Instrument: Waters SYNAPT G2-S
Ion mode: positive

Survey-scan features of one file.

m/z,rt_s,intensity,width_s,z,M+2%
212.103,92,2.3e3,16,-,-
132.045,92,2.3e3,16,-,-
222.079,92,2.1e3,13,-,-
279.094,92,2.0e3,23,-,-
187.108,92,1.7e3,23,-,-
121.066,92,6.8e2,20,-,-
144.992,92,6.7e2,36,-,-
141.960,92,5.5e2,33,-,-
126.031,97,2.5e3,15,-,-
137.022,97,9.6e2,20,-,-
317.030,100,2.3e3,17,-,-
137.988,100,1.1e3,43,-,-
171.150,100,6.1e2,101,-,-
210.076,104,2.8e3,45,-,-
272.127,104,2.2e3,20,-,-
197.044,109,2.9e3,15,-,-
222.113,109,2.5e3,41,-,-
140.071,109,2.3e3,32,-,-
204.065,109,2.0e3,53,-,-
224.093,109,2.0e3,44,-,-
138.092,109,1.6e3,24,-,-
358.110,109,1.4e3,20,-,-
218.082,112,3.1e3,29,-,-
182.081,112,3.0e3,36,-,-
234.077,112,3.0e3,22,-,-
206.118,112,2.7e3,17,-,-
178.087,112,2.5e3,29,-,-
297.143,112,2.3e3,29,-,-
252.124,112,2.3e3,29,-,-
326.160,112,2.1e3,41,-,-
293.112,112,1.8e3,17,-,-
330.135,112,1.4e3,62,-,-
204.102,112,1.3e3,29,-,-
162.023,112,1.1e3,37,-,-
266.102,117,3.1e3,42,-,-
131.050,117,3.0e3,61,-,-
198.113,117,2.9e3,46,-,-
155.071,117,2.8e3,17,-,-
178.123,117,2.7e3,24,-,-
141.055,117,2.2e3,29,-,-
151.087,117,2.1e3,17,-,-
133.065,117,2.1e3,58,-,-
110.072,117,2.0e3,25,-,-
168.102,117,1.9e3,32,-,-
227.139,117,1.8e3,29,-,-
156.078,117,1.8e3,41,-,-
243.170,117,1.5e3,32,-,-
262.109,121,3.1e3,17,-,-
164.071,121,2.8e3,49,-,-
246.077,121,2.8e3,34,-,-
186.056,121,2.3e3,29,-,-
257.099,121,2.2e3,24,-,-
183.065,121,1.6e3,32,-,-
117.034,121,1.4e3,29,-,-
439.121,126,2.9e3,16,-,-
261.124,126,2.7e3,41,-,-
122.026,126,2.5e3,37,-,-
119.050,126,2.4e3,25,-,-
236.092,126,2.3e3,34,-,-
234.113,126,2.2e3,16,-,-
264.123,126,1.8e3,41,-,-
249.123,126,1.8e3,24,-,-
169.086,126,1.4e3,25,-,-
266.139,126,9.8e2,54,-,-
181.086,129,2.6e3,49,-,-
290.196,129,2.5e3,24,-,-
189.091,129,2.3e3,82,-,-
409.110,129,2.2e3,20,-,-
193.086,129,1.7e3,66,-,-
382.114,129,1.5e3,29,-,-
139.076,129,1.5e3,49,-,-
161.097,133,2.2e3,37,-,-
250.109,133,2.1e3,51,-,-
279.089,133,1.9e3,29,-,-
161.061,133,1.4e3,49,-,-
153.091,133,1.3e3,41,-,-
415.157,133,1.2e3,32,-,-
353.157,141,1.8e3,52,-,-
385.111,146,3.0e3,29,-,-
183.101,146,2.7e3,49,-,-
241.098,146,2.5e3,22,-,-
371.131,146,2.5e3,32,-,-
165.091,146,2.4e3,58,-,-
233.082,146,2.0e3,46,-,-
235.059,146,2.0e3,24,-,-
268.122,146,1.5e3,25,-,-
395.131,146,1.5e3,54,-,-
328.119,146,1.3e3,20,-,-
179.107,146,1.0e3,73,-,-
105.071,149,3.0e3,20,-,-
391.099,149,2.8e3,44,-,-
209.080,149,2.7e3,37,-,-
194.118,149,2.5e3,17,-,-
203.070,149,1.9e3,49,-,-
417.173,149,1.5e3,37,-,-
207.138,149,1.3e3,50,-,-
161.133,149,8.5e2,65,-,-
331.135,149,8.5e2,24,-,-
121.102,154,3.0e3,41,-,-
263.089,154,2.7e3,49,-,-
195.101,154,1.7e3,42,-,-
453.174,154,1.4e3,54,-,-
229.086,154,1.3e3,32,-,-
332.113,154,9.8e2,29,-,-
339.180,158,3.1e3,25,-,-
323.109,158,3.0e3,37,-,-
380.180,158,2.5e3,15,-,-
277.106,158,1.8e3,32,-,-
399.163,158,1.8e3,20,-,-
355.100,158,1.7e3,46,-,-
211.094,161,2.9e3,15,-,-
290.140,161,1.3e3,57,-,-
206.080,166,2.9e3,32,-,-
489.195,166,2.4e3,25,-,-
217.123,166,1.5e3,54,-,-
223.133,166,1.3e3,28,-,-
201.164,166,1.2e3,37,-,-
197.080,170,2.5e3,17,-,-
354.134,170,2.5e3,42,-,-
113.987,170,2.5e3,37,-,-
249.074,170,2.4e3,52,-,-
388.233,170,2.1e3,20,-,-
297.130,170,1.7e3,49,-,-
280.117,170,1.6e3,28,-,-
351.143,170,1.6e3,28,-,-
325.162,170,1.1e3,49,-,-
182.081,170,5.9e2,25,-,-
471.219,175,2.9e3,28,-,-
409.110,175,2.2e3,17,-,-
235.095,175,2.0e3,37,-,-
233.079,175,2.0e3,17,-,-
274.106,175,1.6e3,28,-,-
111.081,175,1.6e3,37,-,-
281.137,175,1.2e3,53,-,-
305.137,175,7.6e2,28,-,-
359.132,178,3.0e3,33,-,-
407.094,178,3.0e3,25,-,-
421.107,178,2.1e3,20,-,-
293.148,178,1.3e3,20,-,-
465.173,178,9.5e2,37,-,-
307.151,178,8.0e2,37,-,-
447.125,178,7.0e2,52,-,-
426.147,178,6.8e2,50,-,-
413.140,178,6.0e2,33,-,-
217.159,183,3.1e3,45,-,-
235.133,183,1.7e3,20,-,-
253.142,183,1.6e3,53,-,-
463.121,183,1.5e3,15,-,-
355.172,183,1.5e3,49,-,-
311.183,183,1.2e3,37,-,-
451.159,183,1.2e3,57,-,-
441.138,183,1.1e3,40,-,-
414.269,183,1.0e3,50,-,-
469.168,186,2.9e3,20,-,-
129.069,186,2.6e3,28,-,-
252.124,186,2.3e3,20,-,-
467.190,186,1.8e3,20,-,-
141.071,186,1.2e3,45,-,-
136.932,186,8.5e2,206,-,-
289.105,186,8.4e2,28,-,-
116.071,186,4.6e2,28,-,-
437.146,190,2.0e3,25,-,-
235.097,190,1.6e3,17,-,-
217.032,190,5.8e2,28,-,-
265.143,195,3.1e3,17,-,-
133.102,195,3.0e3,82,-,-
370.156,195,2.6e3,28,-,-
163.112,195,2.3e3,17,-,-
147.117,195,2.3e3,20,-,-
547.199,195,2.2e3,44,-,-
187.113,195,1.7e3,13,-,-
241.142,195,1.7e3,25,-,-
283.153,195,1.6e3,20,-,-
249.148,195,1.6e3,25,-,-
143.086,195,1.4e3,57,-,-
173.133,195,1.4e3,69,-,-
149.133,195,1.3e3,24,-,-
109.102,195,1.3e3,65,-,-
185.133,195,1.1e3,65,-,-
237.148,195,8.0e2,77,-,-
273.167,198,2.9e3,20,-,-
231.101,198,2.7e3,17,-,-
473.199,198,2.1e3,20,-,-
123.117,198,1.9e3,17,-,-
337.162,198,9.7e2,85,-,-
401.117,203,2.4e3,28,-,-
229.141,203,2.0e3,28,-,-
291.120,203,1.7e3,40,-,-
397.145,203,6.9e2,45,-,-
177.164,206,1.5e3,15,-,-
125.097,206,1.5e3,32,-,-
195.136,206,1.2e3,17,-,-
393.150,206,1.2e3,28,-,-
313.163,206,1.1e3,44,-,-
288.124,206,9.6e2,33,-,-
233.154,206,7.0e2,53,-,-
273.111,206,6.0e2,40,-,-
447.196,211,1.9e3,20,-,-
367.136,215,2.8e3,57,-,-
283.085,215,6.8e2,37,-,-
137.097,218,2.3e3,20,-,-
341.157,218,9.4e2,52,-,-
253.196,218,8.5e2,32,-,-
267.158,218,7.4e2,44,-,-
171.117,223,2.9e3,20,-,-
172.977,223,2.5e3,20,-,-
221.117,223,2.2e3,17,-,-
223.133,223,1.7e3,24,-,-
471.218,223,1.7e3,24,-,-
210.556,223,1.5e3,21,-,-
401.142,223,1.5e3,33,-,-
318.138,223,6.7e2,44,-,-
423.160,226,3.0e3,20,-,-
189.091,226,2.7e3,25,-,-
473.200,226,2.4e3,17,-,-
259.095,226,1.6e3,40,-,-
271.151,226,1.6e3,35,-,-
229.083,226,1.5e3,28,-,-
161.096,226,1.2e3,32,-,-
103.055,226,1.1e3,25,-,-
423.126,231,2.8e3,25,-,-
137.060,231,2.4e3,24,-,-
304.157,231,2.1e3,37,-,-
215.107,231,2.0e3,28,-,-
421.110,231,1.6e3,24,-,-
171.080,231,1.4e3,37,-,-
405.116,231,1.3e3,32,-,-
221.154,231,1.0e3,25,-,-
217.086,231,9.3e2,94,-,-
236.939,231,4.3e2,32,-,-
191.143,235,2.3e3,20,-,-
135.081,235,2.0e3,41,-,-
199.180,235,8.6e2,24,-,-
201.049,240,3.1e3,20,-,-
307.084,240,3.0e3,12,-,-
187.112,240,2.7e3,12,-,-
303.054,240,2.2e3,12,-,-
335.148,240,2.1e3,24,-,-
183.117,240,2.1e3,32,-,-
169.101,240,1.8e3,20,-,-
157.102,240,1.7e3,20,-,-
459.103,240,1.3e3,20,-,-
217.032,240,9.5e2,44,-,-
247.094,240,7.9e2,33,-,-
196.976,240,7.5e2,45,-,-
141.019,243,1.6e3,40,-,-
523.252,243,8.7e2,28,-,-
301.076,243,8.6e2,64,-,-
339.178,243,4.9e2,68,-,-
281.100,246,2.5e3,44,-,-
399.162,246,2.3e3,37,-,-
349.128,246,2.3e3,24,-,-
133.065,246,2.1e3,15,-,-
391.069,246,1.7e3,12,-,-
182.057,246,1.2e3,20,-,-
469.063,246,1.1e3,28,-,-
221.115,251,1.6e3,17,-,-
467.061,251,1.0e3,28,-,-
207.138,251,9.5e2,53,-,-
221.079,255,2.3e3,20,-,-
185.117,255,1.8e3,28,-,-
455.188,255,1.4e3,65,-,-
297.167,260,9.0e2,61,-,-
283.115,260,6.5e2,28,-,-
132.081,260,5.4e2,28,-,-
211.112,260,5.4e2,25,-,-
281.076,263,3.0e3,24,-,-
155.086,263,2.9e3,17,-,-
205.123,263,2.5e3,17,-,-
249.148,263,2.3e3,20,-,-
507.081,263,2.3e3,25,-,-
217.043,263,2.1e3,25,-,-
432.120,263,2.1e3,25,-,-
223.133,263,2.1e3,25,-,-
301.162,263,2.0e3,20,-,-
291.031,263,1.8e3,25,-,-
231.137,263,1.7e3,17,-,-
229.122,263,1.7e3,15,-,-
143.086,263,1.6e3,20,-,-
115.039,263,1.5e3,41,-,-
257.117,263,1.4e3,33,-,-
294.170,263,1.2e3,28,-,-
403.090,263,1.1e3,33,-,-
116.061,263,9.3e2,25,-,-
153.070,263,9.2e2,24,-,-
147.039,263,9.0e2,28,-,-
274.144,263,8.7e2,36,-,-
453.209,263,7.9e2,65,-,-
171.081,263,7.9e2,32,-,-
201.092,263,7.5e2,68,-,-
183.117,263,6.5e2,33,-,-
109.102,263,5.3e2,76,-,-
232.997,263,5.2e2,33,-,-
415.145,263,4.8e2,32,-,-
147.118,268,2.7e3,15,-,-
233.117,268,2.5e3,15,-,-
175.112,268,1.8e3,20,-,-
165.128,268,1.4e3,25,-,-
277.141,268,7.6e2,48,-,-
192.949,268,4.0e2,109,-,-
451.155,271,1.2e3,32,-,-
427.197,271,4.5e2,23,-,-
136.048,271,3.5e2,69,-,-
125.987,275,1.1e3,193,-,-
317.137,275,9.0e2,20,-,-
453.105,275,7.7e2,12,-,-
209.939,275,7.0e2,93,-,-
282.223,275,3.2e2,28,-,-
273.110,280,1.8e3,20,-,-
291.121,280,1.6e3,16,-,-
239.058,280,1.2e3,33,-,-
253.195,280,6.3e2,23,-,-
156.043,280,4.9e2,109,-,-
116.976,280,4.4e2,68,-,-
165.091,283,2.7e3,25,-,-
279.121,283,1.6e3,25,-,-
486.232,283,1.2e3,40,-,-
356.244,283,9.7e2,35,-,-
179.107,283,5.2e2,20,-,-
191.143,288,1.8e3,21,-,-
433.109,288,1.6e3,16,-,-
167.917,288,7.1e2,73,-,-
217.158,288,6.9e2,20,-,-
223.907,288,5.3e2,89,-,-
187.127,288,4.5e2,77,-,-
476.248,288,4.2e2,44,-,-
181.933,288,3.4e2,64,-,-
193.917,288,2.9e2,48,-,-
177.957,288,2.4e2,31,-,-
413.142,291,2.5e3,20,-,-
457.203,291,1.9e3,28,1,-
247.098,291,1.6e3,16,-,-
537.231,291,1.3e3,23,-,-
126.972,291,1.0e3,181,-,-
144.993,291,1.0e3,141,-,-
281.173,291,6.8e2,23,-,-
154.968,291,2.8e2,28,-,-
152.987,291,2.6e2,44,-,-
130.967,296,8.1e2,128,-,-
471.184,296,5.1e2,15,-,-
158.004,296,4.0e2,25,-,-
161.060,296,4.0e2,43,-,-
135.992,296,2.1e2,36,-,-
261.113,296,2.0e2,36,-,-
173.096,299,2.9e3,15,-,-
167.107,299,2.8e3,12,-,-
311.084,299,2.4e3,20,-,-
140.069,299,2.0e3,96,-,-
251.164,299,1.6e3,25,-,-
180.102,299,1.5e3,16,-,-
117.070,299,1.4e3,20,-,-
118.065,299,1.0e3,20,-,-
223.132,299,7.2e2,20,-,-
269.102,299,6.2e2,15,-,-
427.157,299,4.7e2,56,-,-
116.951,299,3.5e2,41,-,-
111.969,299,1.9e2,36,-,-
177.128,303,3.0e3,15,-,-
245.116,303,2.4e3,15,-,-
501.098,303,2.2e3,12,-,-
112.956,303,8.9e2,126,-,-
181.085,303,7.8e2,23,-,-
166.959,303,3.2e2,63,-,-
137.988,308,2.7e3,169,1,-
190.934,308,1.6e3,96,-,-
233.080,308,7.5e2,36,-,-
191.941,308,6.3e2,64,-,-
295.163,308,3.7e2,28,-,-
103.956,308,2.2e2,24,-,-
213.924,308,2.0e2,33,-,-
233.078,311,2.7e3,24,-,-
533.233,311,2.3e3,28,-,-
191.143,311,1.7e3,13,-,-
253.196,311,1.5e3,20,-,-
299.204,311,1.4e3,40,-,-
268.911,311,1.3e3,44,-,-
151.923,311,8.8e2,93,-,-
218.928,311,8.2e2,169,-,-
250.900,311,3.8e2,100,-,-
196.913,311,3.0e2,56,-,-
201.887,311,2.7e2,40,-,-
125.097,316,2.2e3,16,-,-
370.222,316,1.1e3,16,-,-
245.894,316,6.8e2,36,-,-
208.944,316,5.7e2,146,-,-
309.130,316,4.7e2,20,-,-
398.255,316,3.0e2,25,-,-
223.095,319,2.5e3,25,-,-
407.131,319,1.9e3,41,-,-
239.060,319,1.2e3,36,-,-
209.929,319,4.9e2,35,-,-
237.934,319,4.2e2,68,-,-
346.259,319,4.2e2,40,-,-
309.937,319,2.8e2,28,-,-
175.076,324,1.6e3,52,-,-
141.959,324,8.8e2,45,-,-
236.940,324,7.9e2,41,-,-
331.209,324,7.8e2,28,-,-
102.014,324,5.8e2,153,-,-
214.918,324,4.8e2,64,-,-
